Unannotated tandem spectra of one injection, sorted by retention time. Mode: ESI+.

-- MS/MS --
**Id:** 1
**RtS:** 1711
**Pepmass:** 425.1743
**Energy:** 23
        mass     Relative
    425.1753         1000
    402.9466          298
    231.0412          250
    217.9791          266
    215.8194          299
    202.2453          253
    202.0891          480
    185.8030          247
     80.0952          247

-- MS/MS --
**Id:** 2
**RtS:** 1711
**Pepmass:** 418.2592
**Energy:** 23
        mass     Relative
    309.0082         1000
    308.9841          858
    275.8767          872
    233.9649          912
     87.9931          736
     65.9253          928

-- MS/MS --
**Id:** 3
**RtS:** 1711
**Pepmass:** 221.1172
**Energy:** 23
        mass     Relative
    221.1171         1000
    202.0657          126
    174.2081           74
    141.9786           69
    112.1030           81
    103.0807           74
     90.9767          196

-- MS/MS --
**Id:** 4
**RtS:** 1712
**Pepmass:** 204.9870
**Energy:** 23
        mass     Relative
    204.9869         1000
    192.9931           97
    172.1724          104
    129.9648          111
     98.0820          114
     95.9889          101
     93.0144          110
     92.9950           98
     88.9782          173
     82.8891          103
     63.9500          103

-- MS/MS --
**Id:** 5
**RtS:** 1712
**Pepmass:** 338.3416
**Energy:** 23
        mass     Relative
    338.3419          828
    228.9672          224
    202.0775         1000
    162.8081          231
     88.9783          245
     56.9827          212

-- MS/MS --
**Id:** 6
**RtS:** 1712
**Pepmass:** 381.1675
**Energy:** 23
        mass     Relative
    381.1670         1000
    202.0776          390
     85.1133           54
     59.9421           51

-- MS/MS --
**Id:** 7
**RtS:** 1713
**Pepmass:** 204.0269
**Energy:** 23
        mass     Relative
    204.0269         1000
    202.0779          858
    134.1745          109

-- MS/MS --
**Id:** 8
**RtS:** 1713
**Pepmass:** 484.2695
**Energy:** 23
        mass     Relative
    465.5402          184
    425.4980          199
    397.3078          188
    228.9675          194
    203.0836          193
    202.0775         1000
    141.9632          206
    117.1265          213
    110.0951          215
    108.0431          208
     81.0093          183
     61.0247          214
     51.9209          191

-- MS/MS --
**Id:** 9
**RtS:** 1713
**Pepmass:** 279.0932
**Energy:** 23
        mass     Relative
    279.0931         1000
    202.0778          251
    192.2579           59
    185.1942           52
    129.2605           59
    107.2512           51
     59.3660           53
     58.3045           48
     58.2208           50
     53.8041           45
     52.3594           50

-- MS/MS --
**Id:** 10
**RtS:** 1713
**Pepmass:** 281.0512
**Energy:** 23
        mass     Relative
    281.0516          583
    245.9488          186
    228.9696          278
    202.0780         1000
    199.1434          167
    164.8726          210
    156.0674          168
    114.9316          181
     93.0344          181
     67.9779          165

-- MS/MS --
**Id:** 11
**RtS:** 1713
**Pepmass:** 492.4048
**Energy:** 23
        mass     Relative
    435.1308          208
    336.1459          229
    228.9647          284
    203.0813          364
    202.0780         1000
    123.0069          218
    114.9170          254

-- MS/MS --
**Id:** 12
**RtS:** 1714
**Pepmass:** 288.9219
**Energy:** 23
        mass     Relative
    202.0770         1000
    179.9729          180
     90.9767          171
     75.9655          176
     63.0450          171

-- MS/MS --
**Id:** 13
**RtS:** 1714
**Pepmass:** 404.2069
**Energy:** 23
        mass     Relative
    291.1840          145
    266.8162          148
    228.9616          285
    202.0776         1000
    187.9532          156
    140.0857          158
    124.0196          138

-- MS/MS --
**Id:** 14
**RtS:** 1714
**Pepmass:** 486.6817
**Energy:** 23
        mass     Relative
    300.2122          193
    271.8206          216
    203.0833          274
    202.0773         1000
    127.1238          211

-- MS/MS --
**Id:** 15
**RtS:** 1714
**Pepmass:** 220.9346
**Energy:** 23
        mass     Relative
    202.0777         1000
    199.1855          158
    109.8675          151
     90.9768          466

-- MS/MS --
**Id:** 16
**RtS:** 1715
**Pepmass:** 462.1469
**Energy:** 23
        mass     Relative
    228.9711         1000
    228.9593          860
    125.8452          808
     57.0572          790

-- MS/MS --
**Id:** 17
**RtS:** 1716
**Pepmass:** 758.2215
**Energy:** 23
        mass     Relative
    758.2198           74
    503.1065          678
    429.0887          660
    415.0365          586
    369.1218           64
    359.0282          308
    355.0700          665
    341.0184          184
    299.1773           56
    299.0617         1000
    295.1033          142
    281.0507          634
    239.0951          259
    228.9630           86
    221.0848          244
    170.1060           61
    167.0557           85
    149.0451          141
     97.0139           65

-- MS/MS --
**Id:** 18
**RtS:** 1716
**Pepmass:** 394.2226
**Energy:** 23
        mass     Relative
    276.8612          784
    227.8990          920
    110.9080          877
     88.9783         1000

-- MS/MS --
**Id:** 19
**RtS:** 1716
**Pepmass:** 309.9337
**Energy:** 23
        mass     Relative
    295.6338          921
    253.8321          867
    205.2486          982
    168.2208          887
    128.7035          838
     89.7097          880
     85.5005          862
     70.2110         1000
     67.4310          831

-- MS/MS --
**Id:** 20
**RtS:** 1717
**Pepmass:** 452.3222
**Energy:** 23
        mass     Relative
    444.5839          955
    211.1293         1000
    134.3696          840
    129.0734          829
     68.4078          826
     65.7090          842
     60.0271          872
     51.8093          941

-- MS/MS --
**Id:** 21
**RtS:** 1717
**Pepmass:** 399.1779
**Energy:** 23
        mass     Relative
    399.1775         1000
    363.8065           21
    242.9322           22
    228.9647           63
    202.0885           23
    154.0072           21

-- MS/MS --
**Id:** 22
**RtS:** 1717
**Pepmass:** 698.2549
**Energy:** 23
        mass     Relative
    688.0997          455
    668.7438          544
    625.4401          464
    378.6998          561
    369.1219          609
    346.2098          590
    260.7272          451
    228.9642         1000
    206.9531          439
    202.0890          724
    108.0306          481
     89.0693          461

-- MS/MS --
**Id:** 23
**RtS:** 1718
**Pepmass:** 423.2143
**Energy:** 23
        mass     Relative
    423.2137         1000
    314.8442           81
    304.6912           86
    295.1364           98
    241.2317          114
    228.9667          181
     88.9785           98

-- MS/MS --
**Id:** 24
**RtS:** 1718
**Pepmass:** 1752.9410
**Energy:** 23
        mass     Relative
   1358.3226          925
    902.3810          916
    681.7004          827
    595.1575          790
    494.5341         1000
    390.8470          845
    324.2886          913
    288.5649          814
    263.2952          861
    228.9666          952
    210.3803          678

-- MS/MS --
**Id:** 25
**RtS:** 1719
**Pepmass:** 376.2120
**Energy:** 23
        mass     Relative
    315.7376          560
    311.7655          518
    298.6822          500
    228.9687         1000
     71.0073          536
     51.0544          418

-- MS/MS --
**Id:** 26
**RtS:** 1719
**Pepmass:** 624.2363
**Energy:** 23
        mass     Relative
    603.8121          630
    596.9833          579
    543.6108          624
    522.3434          621
    249.1753          516
    228.9702          697
    202.0890         1000
    199.9744          542
    150.1666          544
    145.0018          580
    107.0403          494
     84.0071          459

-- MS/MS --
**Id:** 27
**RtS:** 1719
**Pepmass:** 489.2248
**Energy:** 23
        mass     Relative
    489.2252         1000
    332.6439           81
    238.6204           72
    230.4195           96
    228.9698           75
    194.7211           76
    187.6364           66
    154.2587           73
    146.7328           83
    136.2121           78
    114.4711           83
     53.2460           72
     53.0126           75
     52.7175           79

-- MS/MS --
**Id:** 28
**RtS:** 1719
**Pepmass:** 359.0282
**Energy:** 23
        mass     Relative
    329.4069          499
    293.0727          464
    202.0892         1000

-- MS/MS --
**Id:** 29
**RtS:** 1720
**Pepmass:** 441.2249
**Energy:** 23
        mass     Relative
    441.2242         1000
    405.8296           36
    283.0079           34
    218.2680           36
     88.9783           39
     86.9568           36
     74.9249           38

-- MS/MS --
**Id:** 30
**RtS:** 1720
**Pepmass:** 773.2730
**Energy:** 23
        mass     Relative
    420.7156          528
    265.9807          566
    228.9680         1000
    202.0890          751

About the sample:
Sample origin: Homo sapiens
Acquired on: Thermo Orbitrap Exploris 240
Treatment: HCMV infection (TB40/E-GFP)
Time: 24 hours post infection
Material: cultured fibroblast cells
Strain: HFF-hTERT fibroblasts
Sample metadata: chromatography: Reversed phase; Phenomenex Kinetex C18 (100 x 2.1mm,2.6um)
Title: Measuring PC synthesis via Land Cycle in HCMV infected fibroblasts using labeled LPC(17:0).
